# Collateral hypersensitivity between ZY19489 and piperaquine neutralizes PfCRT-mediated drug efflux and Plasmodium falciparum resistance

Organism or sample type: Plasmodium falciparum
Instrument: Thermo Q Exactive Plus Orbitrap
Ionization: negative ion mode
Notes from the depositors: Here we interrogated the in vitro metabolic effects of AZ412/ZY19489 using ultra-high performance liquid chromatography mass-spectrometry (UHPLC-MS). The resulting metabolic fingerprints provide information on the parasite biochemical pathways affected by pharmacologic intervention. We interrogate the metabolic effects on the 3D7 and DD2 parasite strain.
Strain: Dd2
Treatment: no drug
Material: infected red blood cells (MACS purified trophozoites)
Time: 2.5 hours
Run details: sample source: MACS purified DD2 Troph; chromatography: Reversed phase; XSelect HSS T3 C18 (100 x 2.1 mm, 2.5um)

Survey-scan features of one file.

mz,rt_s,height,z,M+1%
272.117,912,5.1e5,1,7
247.117,912,4.7e5,1,9
202.113,912,4.0e5,1,13
264.131,912,3.1e5,-,-
241.106,912,3.0e5,1,13
326.202,912,2.0e5,-,-
358.224,912,1.7e5,1,19
239.090,912,1.6e5,-,-
248.116,912,1.6e5,-,-
333.192,912,1.3e5,-,-
271.121,912,1.3e5,-,-
287.129,912,1.2e5,-,-
357.049,912,1.1e5,-,-
217.125,912,1.1e5,-,-
317.120,912,1.1e5,-,-
293.119,912,9.7e4,-,-
317.197,912,8.8e4,-,-
341.195,912,7.3e4,-,-
139.077,912,1.6e5,-,-
316.124,912,1.2e5,-,-
185.099,912,1.0e5,-,-
443.184,913,9.4e4,-,-
263.112,914,2.6e5,-,-
167.071,914,2.2e5,-,-
384.240,914,2.0e5,1,21
159.106,914,1.9e5,-,-
315.182,914,1.5e5,-,-
262.115,914,1.3e5,-,-
113.097,914,9.7e4,-,-
272.151,914,7.1e4,-,-
261.096,914,2.7e5,1,8
224.129,914,2.6e5,1,13
219.087,914,2.3e5,-,-
214.145,914,2.1e5,1,14
386.255,914,2.1e5,1,24
260.100,914,1.4e5,-,-
200.986,914,9.1e4,-,-
260.106,914,7.9e4,-,-
234.090,914,6.9e4,-,-
401.339,915,1.0e5,-,-
258.135,915,2.1e5,-,-
316.213,916,1.0e5,-,-
198.114,917,3.9e5,1,12
264.137,917,3.6e5,-,-
242.140,917,2.6e5,-,-
238.072,917,7.7e4,-,-
302.052,917,3.9e5,1,14
186.077,917,3.8e5,1,9
166.023,917,2.3e5,-,-
345.276,917,2.1e5,1,20
496.027,917,1.8e5,-,-
294.170,917,1.5e5,-,-
284.223,917,1.2e5,-,-
266.134,917,1.2e5,-,-
180.103,917,1.0e5,-,-
242.213,917,9.4e4,-,-
196.098,917,7.3e4,-,-
342.045,918,1.2e5,-,-
157.106,918,1.1e5,-,-
143.108,918,4.2e5,1,9
203.093,919,2.0e5,-,-
169.062,919,1.3e5,-,-
214.109,919,7.7e4,-,-
357.203,920,8.9e4,-,-
154.051,920,7.6e4,-,-
274.130,920,7.3e4,-,-
626.191,920,8.3e4,-,-
286.130,920,7.5e4,-,-
484.219,920,6.7e4,-,-
457.245,921,6.7e5,1,23
455.229,921,4.4e5,1,27
453.214,921,1.6e5,1,32
385.187,921,4.3e5,1,21
123.624,921,3.7e5,-,-
303.193,921,1.9e5,-,-
439.159,921,1.5e5,-,-
130.944,921,1.5e5,-,-
395.111,921,1.5e5,-,-
495.081,921,1.4e5,-,-
374.255,921,1.2e5,1,24
212.129,921,1.2e5,-,-
270.986,921,8.6e4,-,-
401.182,921,8.5e4,-,-
480.088,921,7.9e4,-,-
322.135,921,7.7e4,-,-
363.143,921,7.5e4,-,-
179.482,921,7.2e4,-,-
123.015,921,6.9e4,-,-
170.119,922,4.0e5,-,-
481.084,922,3.5e5,1,21
191.093,922,3.2e5,-,-
323.131,922,2.6e5,1,16
189.094,922,1.9e5,-,-
360.130,922,1.7e5,1,20
212.093,922,1.6e5,-,-
603.262,922,1.4e5,1,39
197.082,922,1.3e5,-,-
191.020,922,1.3e5,-,-
344.136,922,1.2e5,-,-
450.083,922,1.1e5,-,-
337.147,922,8.7e4,-,-
683.167,922,7.1e4,-,-
216.051,922,7.0e4,-,-
227.090,922,1.1e5,-,-
250.115,923,1.3e5,-,-
191.090,923,1.3e5,-,-
152.072,923,7.7e4,-,-
251.112,924,2.9e5,-,-
235.097,924,1.2e5,-,-
259.097,924,9.1e4,-,-
215.093,924,2.2e5,-,-
226.070,924,1.6e5,-,-
166.087,924,1.4e5,-,-
184.134,924,1.1e5,-,-
116.072,925,1.0e5,-,-
258.208,925,7.2e4,-,-
204.124,925,7.6e4,-,-
186.114,926,4.2e5,1,11
219.087,926,1.5e5,-,-
153.016,927,4.0e5,-,-
152.019,927,2.9e5,-,-
261.135,927,1.8e5,-,-
181.124,927,1.6e5,-,-
220.027,927,9.9e4,-,-
632.096,927,9.7e4,-,-
219.028,927,8.4e4,-,-
243.124,927,6.9e4,-,-
290.198,927,6.9e4,-,-
188.093,927,2.3e5,-,-
218.031,927,1.0e5,-,-
157.051,927,8.5e4,-,-
304.553,928,2.1e5,2,25
219.087,928,1.6e5,-,-
230.140,928,9.1e4,-,-
221.023,928,8.2e4,-,-
168.103,929,3.3e5,1,10
230.103,929,1.1e5,-,-
142.087,930,1.3e5,-,-
281.122,930,7.3e4,-,-
328.250,931,1.1e5,-,-
276.107,931,6.7e4,-,-
503.960,932,2.4e5,1,10
657.942,932,2.0e5,1,11
465.983,933,6.8e5,1,10
359.125,933,1.4e5,-,-
579.028,934,3.3e5,1,18
455.229,934,7.6e4,1,26
443.229,934,7.3e4,1,29
360.130,934,6.8e4,-,-
333.112,935,6.3e5,1,16
457.245,935,1.1e5,1,25
627.123,936,4.6e5,1,21
603.262,936,1.3e5,1,33
481.085,936,1.7e5,-,-
495.081,936,9.6e4,-,-
439.159,936,7.1e4,1,19
323.131,937,1.5e5,-,-
300.218,937,1.1e5,1,19
385.187,937,8.8e4,1,27
543.966,938,1.8e5,1,11
697.948,938,9.2e4,-,-
418.956,938,8.6e4,-,-
388.945,940,2.7e5,1,7
286.166,941,2.7e5,1,15
303.193,941,2.5e5,1,16
787.944,941,2.0e5,1,15
462.899,941,1.2e5,-,-
534.197,941,1.0e5,1,23
262.122,941,7.8e4,1,14
552.893,942,5.5e5,1,8
362.920,942,3.1e5,1,3
706.876,942,1.8e5,1,10
878.073,942,9.2e4,1,24
658.926,942,2.7e5,1,12
796.871,942,2.2e5,1,11
770.904,942,1.3e5,1,13
290.949,942,1.1e5,-,-
364.878,942,8.6e4,-,-
538.897,942,7.6e4,-,-
402.995,943,2.1e5,1,13
282.148,945,4.4e5,1,14
504.944,945,3.2e5,1,10
508.977,945,9.6e4,1,14
523.168,945,8.8e4,1,23
580.929,945,7.8e4,-,-
350.180,945,9.2e4,1,17
306.192,946,7.1e4,-,-
400.945,948,6.9e5,1,7
744.084,948,3.1e5,1,22
547.733,948,2.0e5,2,52
703.935,948,1.3e5,-,-
784.151,948,1.1e5,1,34
506.004,949,1.3e5,-,-
357.276,949,1.1e5,1,18
314.234,950,8.1e4,-,-
801.231,950,7.5e4,2,67
603.956,950,6.9e5,1,12
524.961,950,4.8e5,1,9
778.460,950,2.1e5,1,19
621.930,950,1.1e5,1,15
